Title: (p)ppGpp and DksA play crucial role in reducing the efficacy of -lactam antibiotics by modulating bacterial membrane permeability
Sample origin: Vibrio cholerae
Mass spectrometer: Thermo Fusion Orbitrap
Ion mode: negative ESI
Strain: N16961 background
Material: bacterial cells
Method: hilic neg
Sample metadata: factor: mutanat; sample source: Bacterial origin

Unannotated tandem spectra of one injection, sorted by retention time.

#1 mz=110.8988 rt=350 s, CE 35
57.8263 : 966; 58.2709 : 933; 61.6189 : 999; 69.2966 : 923; 72.2942 : 814; 89.9710 : 842; 106.5578 : 942

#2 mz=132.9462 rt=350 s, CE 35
59.0135 : 999; 75.9683 : 166; 98.0306 : 211

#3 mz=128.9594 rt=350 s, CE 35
51.2468 : 674; 51.3485 : 673; 52.5714 : 669; 54.5775 : 691; 54.8143 : 662; 55.7643 : 706; 57.0341 : 875; 57.2099 : 999; 59.0135 : 701; 70.2866 : 657; 74.6853 : 784; 85.0290 : 822; 85.3379 : 694; 88.6633 : 708; 93.4706 : 681; 94.6564 : 683; 95.2389 : 715; 110.8250 : 748; 117.4066 : 715

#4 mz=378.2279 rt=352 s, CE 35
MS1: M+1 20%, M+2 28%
63.0481 : 647; 76.0737 : 672; 88.8656 : 602; 92.9273 : 999; 133.8450 : 756; 147.1927 : 700; 147.8881 : 679; 180.0552 : 693; 321.9265 : 768; 373.0848 : 912

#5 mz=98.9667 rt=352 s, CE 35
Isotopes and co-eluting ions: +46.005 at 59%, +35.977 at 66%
59.0135 : 197; 60.9928 : 999; 65.4411 : 137; 65.8640 : 146; 69.5133 : 193; 71.9029 : 144; 74.2840 : 137; 78.2988 : 155; 95.1343 : 154

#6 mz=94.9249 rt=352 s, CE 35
62.9724 : 876; 64.8186 : 999; 67.5173 : 888; 74.4796 : 913; 74.5245 : 990; 82.1453 : 924; 90.8387 : 882; 92.2074 : 965

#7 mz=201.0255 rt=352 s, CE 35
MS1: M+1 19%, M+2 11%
56.7678 : 91; 59.0136 : 999; 63.6069 : 102; 83.9709 : 101; 191.1942 : 99

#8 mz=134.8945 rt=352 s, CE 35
55.9936 : 195; 59.0134 : 430; 69.0912 : 212; 96.8769 : 184; 99.9253 : 475; 107.0356 : 292; 114.0750 : 202; 134.8943 : 999

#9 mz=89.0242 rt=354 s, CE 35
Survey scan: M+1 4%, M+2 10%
50.2405 : 193; 53.9535 : 237; 56.3562 : 225; 63.9837 : 184; 82.5520 : 211; 82.5710 : 226; 89.0238 : 999

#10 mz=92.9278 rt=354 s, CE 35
59.0135 : 657; 65.0139 : 999; 66.0876 : 393

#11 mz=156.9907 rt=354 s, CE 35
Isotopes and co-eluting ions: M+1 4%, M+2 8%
59.0135 : 999

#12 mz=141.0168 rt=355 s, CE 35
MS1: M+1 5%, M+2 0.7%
59.0135 : 999

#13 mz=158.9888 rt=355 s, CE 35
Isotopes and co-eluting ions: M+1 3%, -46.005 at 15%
59.0135 : 999; 60.0167 : 29; 61.0178 : 46; 78.9260 : 11; 88.0400 : 49; 115.0870 : 28; 124.9310 : 11

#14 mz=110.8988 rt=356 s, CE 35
51.1767 : 964; 80.4734 : 854; 98.3442 : 869; 101.3675 : 999

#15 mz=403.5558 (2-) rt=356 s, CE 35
74.9907 : 15; 78.9587 : 999; 96.9692 : 76; 118.0327 : 15; 134.0468 : 490; 135.0500 : 18; 158.9249 : 112; 173.5436 : 16; 174.9799 : 39; 175.9576 : 24; 176.9354 : 15; 191.0112 : 20; 208.0378 : 31; 211.0010 : 78; 254.9463 : 19; 272.9562 : 59; 290.9674 : 11; 315.0226 : 47; 315.5245 : 20; 336.0276 : 47; 336.5303 : 22; 339.0781 : 74; 346.0551 : 43; 357.0893 : 51; 381.0880 : 44; 382.5504 : 56; 383.0522 : 16; 399.0995 : 36; 403.5556 : 16; 408.0105 : 65; 419.0441 : 17; 461.0555 : 24; 673.0618 : 13; 686.1406 : 32; 728.1511 : 82; 729.1568 : 33

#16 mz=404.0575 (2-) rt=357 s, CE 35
78.9587 : 999; 94.9246 : 17; 96.9693 : 83; 107.0358 : 23; 108.9014 : 21; 118.0327 : 15; 134.0468 : 421; 135.0500 : 28; 158.9247 : 131; 173.5425 : 17; 174.9801 : 44; 192.9899 : 12; 208.0376 : 25; 211.0005 : 58; 254.9456 : 15; 272.9561 : 58; 315.0228 : 27; 336.0281 : 30; 339.0773 : 65; 340.0795 : 13; 346.0548 : 46; 357.0876 : 47; 358.0920 : 15; 381.0896 : 31; 382.0911 : 16; 382.5504 : 20; 399.0989 : 31; 408.0106 : 40; 419.0439 : 19; 426.0203 : 19; 461.0549 : 29; 467.6014 : 11; 673.0635 : 12; 686.1403 : 35; 728.1552 : 56; 729.1528 : 21

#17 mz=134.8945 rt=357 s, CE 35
59.0134 : 268; 63.0527 : 103; 71.0134 : 158; 72.0168 : 140; 99.9252 : 320; 116.0066 : 191; 120.8350 : 122; 134.8942 : 999

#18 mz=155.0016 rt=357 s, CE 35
59.0135 : 999; 76.9695 : 22; 110.9398 : 11

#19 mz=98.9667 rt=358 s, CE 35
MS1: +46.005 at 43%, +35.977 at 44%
51.8904 : 203; 56.1944 : 201; 59.5073 : 180; 60.3644 : 223; 60.9928 : 999; 88.7550 : 180; 91.9228 : 235; 96.3266 : 193

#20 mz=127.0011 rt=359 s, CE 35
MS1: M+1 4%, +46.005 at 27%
59.0135 : 999; 82.3250 : 43; 92.5460 : 41; 93.2605 : 43; 95.4794 : 46; 100.8382 : 47

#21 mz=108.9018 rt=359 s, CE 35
61.5581 : 990; 62.7563 : 881; 66.9861 : 884; 79.7236 : 999; 91.9936 : 961; 101.9814 : 856

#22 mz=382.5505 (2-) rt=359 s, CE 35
55.4627 : 16; 60.8264 : 15; 63.1067 : 17; 65.2631 : 19; 68.5775 : 15; 78.9587 : 999; 79.6636 : 18; 96.9692 : 95; 107.7562 : 16; 108.9014 : 46; 110.8985 : 41; 123.8228 : 18; 132.2912 : 17; 134.0468 : 497; 135.0500 : 22; 141.8068 : 16; 158.9250 : 128; 174.9795 : 31; 211.0004 : 61; 213.2341 : 17; 272.9566 : 37; 315.0233 : 40; 339.0777 : 166; 346.0559 : 31; 357.0887 : 76; 358.0918 : 20; 382.5500 : 34; 408.0114 : 23; 419.0446 : 66; 454.5908 : 16; 617.2371 : 23; 686.1384 : 91; 687.1451 : 41

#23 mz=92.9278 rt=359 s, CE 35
59.0133 : 905; 65.0141 : 999; 65.9981 : 511; 88.3175 : 503

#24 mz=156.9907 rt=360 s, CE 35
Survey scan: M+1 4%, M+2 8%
59.0135 : 999

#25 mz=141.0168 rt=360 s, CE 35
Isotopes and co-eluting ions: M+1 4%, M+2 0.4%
59.0135 : 999

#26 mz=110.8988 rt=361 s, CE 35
58.2642 : 879; 66.4419 : 914; 66.8017 : 855; 73.6066 : 999; 74.7280 : 852; 100.7582 : 888; 104.4811 : 958

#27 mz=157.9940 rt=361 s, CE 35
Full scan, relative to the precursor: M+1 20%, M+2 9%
55.7228 : 12; 59.0135 : 999; 60.0168 : 323; 84.1919 : 13; 93.9467 : 11; 94.8466 : 11; 115.5084 : 13

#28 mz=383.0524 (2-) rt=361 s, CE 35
55.9606 : 24; 70.2768 : 27; 72.1999 : 25; 78.9587 : 999; 88.6511 : 24; 89.2901 : 25; 95.4339 : 32; 96.9690 : 91; 99.7461 : 29; 134.0468 : 418; 135.0502 : 43; 139.9211 : 29; 144.9510 : 27; 149.9803 : 32; 150.0095 : 33; 158.9248 : 119; 211.0006 : 71; 257.1140 : 29; 288.5741 : 28; 327.3542 : 29; 331.2508 : 29; 339.0784 : 88; 341.7969 : 37; 346.0563 : 41; 352.5598 : 29; 357.0890 : 83; 357.5672 : 27; 408.0116 : 47; 419.0436 : 54; 526.4999 : 32; 591.0807 : 35; 686.1396 : 74; 687.1431 : 43

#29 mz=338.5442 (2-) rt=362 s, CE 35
57.8383 : 30; 59.0135 : 55; 62.5610 : 26; 71.0134 : 33; 78.9587 : 999; 89.0240 : 324; 96.9692 : 201; 100.0401 : 153; 111.0196 : 808; 112.0228 : 29; 112.0397 : 71; 112.1331 : 30; 114.0552 : 46; 128.8379 : 26; 142.0504 : 183; 143.7952 : 27; 144.2069 : 28; 158.9249 : 610; 161.0001 : 31; 176.9355 : 60; 195.3919 : 27; 266.5384 : 27; 272.9566 : 132; 274.0926 : 325; 275.0977 : 27; 282.0385 : 143; 305.0177 : 97; 307.5008 : 27; 323.0290 : 73; 354.0589 : 96; 384.9836 : 56; 402.9947 : 308; 403.9973 : 32; 434.0255 : 27; 566.0698 : 53; 621.9004 : 29

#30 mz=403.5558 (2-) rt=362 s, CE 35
65.2495 : 23; 69.5214 : 19; 70.7861 : 17; 78.9587 : 999; 96.9690 : 71; 101.8772 : 18; 107.0359 : 21; 134.0468 : 400; 141.3564 : 19; 157.3093 : 21; 158.9248 : 103; 174.9798 : 52; 211.0011 : 50; 225.2758 : 18; 272.9562 : 57; 290.9667 : 31; 314.3739 : 22; 315.0229 : 27; 336.0286 : 30; 339.0765 : 86; 346.0549 : 22; 357.0892 : 57; 381.0876 : 45; 382.5517 : 33; 399.0995 : 27; 403.5555 : 24; 408.0113 : 40; 461.0544 : 37; 499.2350 : 19; 617.2220 : 30; 669.2963 : 20; 686.1401 : 29; 728.1505 : 47; 729.1515 : 27; 759.1720 : 21

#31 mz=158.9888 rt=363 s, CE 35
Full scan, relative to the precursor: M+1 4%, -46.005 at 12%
59.0135 : 999; 60.0167 : 26; 61.0178 : 58; 93.9516 : 11

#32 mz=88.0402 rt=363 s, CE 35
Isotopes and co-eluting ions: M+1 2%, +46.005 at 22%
61.1998 : 47; 65.6941 : 41; 69.6974 : 48; 76.8053 : 41; 81.8628 : 40; 88.0400 : 999

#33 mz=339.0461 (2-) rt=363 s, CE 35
52.7621 : 43; 53.2155 : 46; 53.2228 : 49; 53.7517 : 47; 59.0132 : 51; 68.4688 : 40; 78.9587 : 999; 89.0240 : 296; 96.9693 : 195; 100.0398 : 139; 111.0195 : 649; 114.7168 : 50; 124.0395 : 47; 126.2685 : 44; 128.0350 : 56; 142.0503 : 155; 146.0452 : 57; 158.9249 : 653; 168.0275 : 59; 172.4120 : 40; 176.9350 : 64; 192.0869 : 48; 241.9599 : 49; 272.9568 : 143; 274.0921 : 275; 282.0378 : 110; 290.9670 : 60; 305.0170 : 67; 323.0282 : 59; 354.0595 : 118; 370.7188 : 38; 384.9839 : 69; 385.9870 : 48; 402.9940 : 300; 556.4116 : 53; 660.9734 : 47

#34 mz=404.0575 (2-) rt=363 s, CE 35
57.8707 : 36; 74.1870 : 36; 78.9587 : 999; 84.3335 : 39; 96.9691 : 78; 98.7321 : 38; 102.0554 : 106; 111.5837 : 40; 111.9299 : 44; 128.0347 : 103; 133.5237 : 38; 134.0467 : 462; 146.0454 : 666; 146.9084 : 45; 149.4129 : 40; 149.5596 : 43; 149.9723 : 45; 149.9808 : 47; 149.9880 : 65; 158.9250 : 100; 175.9570 : 42; 184.0012 : 326; 209.0676 : 57; 211.0007 : 75; 257.9338 : 166; 272.9583 : 53; 339.0778 : 75; 346.0543 : 59; 369.0092 : 58; 408.0110 : 55; 413.9146 : 43; 523.5514 : 38; 624.1464 : 41; 665.8536 : 39; 728.1504 : 82; 781.0645 : 44

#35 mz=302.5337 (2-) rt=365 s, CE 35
52.0225 : 101; 53.6241 : 97; 55.6445 : 91; 57.0495 : 100; 60.1270 : 85; 62.7860 : 94; 64.6723 : 92; 72.1197 : 100; 72.2115 : 90; 73.5693 : 95; 74.0342 : 88; 78.9587 : 999; 90.4105 : 95; 96.9692 : 252; 102.0555 : 165; 111.0196 : 802; 111.8655 : 101; 118.6032 : 103; 128.0346 : 125; 133.0136 : 153; 146.0452 : 188; 158.9251 : 617; 176.9353 : 99; 192.8206 : 115; 193.1026 : 104; 210.6881 : 114; 258.8623 : 114; 275.1438 : 103; 282.0378 : 560; 300.0486 : 141; 373.7638 : 99; 417.3152 : 97; 562.4316 : 106; 563.0670 : 119

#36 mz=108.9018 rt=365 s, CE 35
53.1412 : 752; 53.4909 : 695; 55.1580 : 871; 56.7393 : 746; 65.8309 : 736; 78.6609 : 756; 84.0054 : 999; 86.1329 : 894; 86.8842 : 843; 102.8660 : 753

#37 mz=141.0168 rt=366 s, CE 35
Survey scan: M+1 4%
59.0135 : 999

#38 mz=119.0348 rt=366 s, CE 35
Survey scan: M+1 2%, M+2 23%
59.0135 : 999

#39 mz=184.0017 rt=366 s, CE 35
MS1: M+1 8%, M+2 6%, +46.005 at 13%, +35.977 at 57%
73.0127 : 297; 87.9383 : 336; 87.9998 : 315; 98.0243 : 306; 114.0385 : 342; 184.0011 : 999

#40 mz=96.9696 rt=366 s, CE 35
60.9928 : 109; 78.9587 : 27; 79.9570 : 999
